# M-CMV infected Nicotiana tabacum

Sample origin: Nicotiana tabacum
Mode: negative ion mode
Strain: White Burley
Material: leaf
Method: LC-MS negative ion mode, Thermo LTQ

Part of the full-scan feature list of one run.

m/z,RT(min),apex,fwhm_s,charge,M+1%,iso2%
297.2,3.36,1.0e3,7,-,-,-
506.6,3.36,7.7e2,4,-,-,-
341.2,3.37,2.3e3,3,-,-,-
449.3,3.37,2.3e3,2,-,-,-
520.5,3.37,1.7e3,3,-,-,-
441.4,3.37,1.6e3,2,-,-,-
577.3,3.37,1.2e3,2,-,-,-
236.2,3.37,7.9e2,7,-,-,-
521.1,3.38,3.9e3,2,-,-,-
249.1,3.38,2.7e3,2,-,-,-
208.1,3.38,1.7e3,2,-,-,-
398.5,3.38,9.4e2,6,-,-,-
562.4,3.38,9.1e2,3,-,-,-
578.1,3.38,8.4e2,2,-,-,-
851.4,3.38,7.7e2,2,-,-,-
197.0,3.38,4.6e3,2,-,-,-
385.1,3.38,1.9e3,3,-,-,-
251.0,3.38,1.3e3,4,-,-,-
295.3,3.38,1.1e3,2,-,-,-
356.6,3.38,9.0e2,7,-,-,-
359.3,3.38,8.2e2,7,-,-,-
264.2,3.38,8.1e2,7,-,-,-
561.3,3.39,1.3e3,2,-,-,-
625.4,3.39,1.0e3,5,-,-,-
270.1,3.39,8.6e2,3,-,-,-
272.2,3.39,7.6e2,3,-,-,-
187.1,3.40,6.6e3,2,-,-,-
222.9,3.40,4.0e3,2,-,-,-
325.1,3.40,8.9e2,6,-,-,-
240.1,3.41,3.9e3,2,-,-,-
391.3,3.41,1.3e3,3,-,-,-
273.0,3.42,9.9e2,10,-,-,-
517.3,3.42,1.3e3,1,-,-,-
334.8,3.42,1.1e3,4,-,-,-
439.3,3.42,9.1e2,6,-,-,-
345.1,3.42,7.5e2,4,-,-,-
344.4,3.43,1.6e3,6,-,-,-
819.3,3.43,1.2e3,3,1,76,-
401.2,3.43,9.9e2,5,-,-,-
220.1,3.44,1.6e3,2,-,-,-
920.9,3.44,1.4e3,3,-,-,-
531.3,3.44,1.3e3,2,-,-,-
591.2,3.44,8.6e2,5,-,-,-
243.0,3.45,5.5e3,3,-,-,-
244.9,3.45,4.6e3,2,-,-,-
569.3,3.45,2.0e3,3,1,39,-
263.1,3.45,2.0e3,2,-,-,-
532.4,3.45,1.1e3,4,1,54,-
297.2,3.46,1.7e3,5,-,-,-
393.2,3.46,8.7e2,9,-,-,-
597.3,3.46,8.3e2,8,-,-,-
837.2,3.47,7.0e3,2,1,47,16
411.0,3.47,5.5e3,2,1,25,-
343.3,3.47,4.2e3,4,-,-,-
598.1,3.47,3.3e3,2,1,40,-
291.1,3.47,1.7e3,2,-,-,-
453.6,3.47,1.5e3,3,-,-,-
477.2,3.47,9.5e2,4,-,-,-
333.2,3.47,7.5e2,12,-,-,-
250.6,3.47,1.8e3,6,-,-,-
317.3,3.47,1.6e3,2,-,-,-
513.4,3.47,1.4e3,2,-,-,-
402.2,3.47,1.3e3,5,-,-,-
404.1,3.47,1.0e3,3,-,-,-
368.3,3.47,9.7e2,4,-,-,-
206.2,3.47,9.2e2,9,-,-,-
627.5,3.47,7.5e2,5,-,-,-
463.3,3.48,1.2e3,3,-,-,-
252.0,3.49,3.1e3,3,-,-,-
759.9,3.49,2.0e3,2,1,64,20
417.3,3.49,1.1e3,3,-,-,-
759.3,3.49,7.4e2,6,-,-,-
142.1,3.50,6.2e3,2,-,-,-
578.5,3.50,2.8e3,2,1,47,-
516.3,3.50,2.1e3,3,-,-,-
514.4,3.50,1.6e3,4,1,48,-
160.2,3.50,1.6e3,5,-,-,-
577.4,3.50,1.2e3,3,-,-,-
608.5,3.50,1.0e3,3,-,-,-
363.2,3.50,9.4e2,7,-,-,-
541.4,3.50,9.0e2,2,-,-,-
826.3,3.50,7.8e2,4,-,-,-
353.2,3.50,7.6e2,23,-,-,-
517.3,3.51,4.4e3,2,1,47,-
106.3,3.51,3.3e3,11,-,-,-
444.4,3.51,3.2e3,2,1,32,-
355.1,3.51,2.4e3,2,1,25,-
307.2,3.51,2.8e3,2,-,-,-
601.0,3.51,2.6e3,2,-,-,-
486.3,3.51,1.5e3,6,-,-,-
603.7,3.51,1.1e3,5,-,-,-
295.2,3.51,1.1e3,3,-,-,-
600.3,3.51,1.0e3,5,-,-,-
560.5,3.51,1.0e3,3,-,-,-
390.1,3.51,9.3e2,7,-,-,-
311.2,3.51,9.2e2,6,-,-,-
625.2,3.52,3.2e3,2,1,34,-
549.3,3.52,2.4e3,3,1,42,-
484.2,3.52,2.4e3,2,1,45,-
603.0,3.52,1.3e3,3,-,-,-
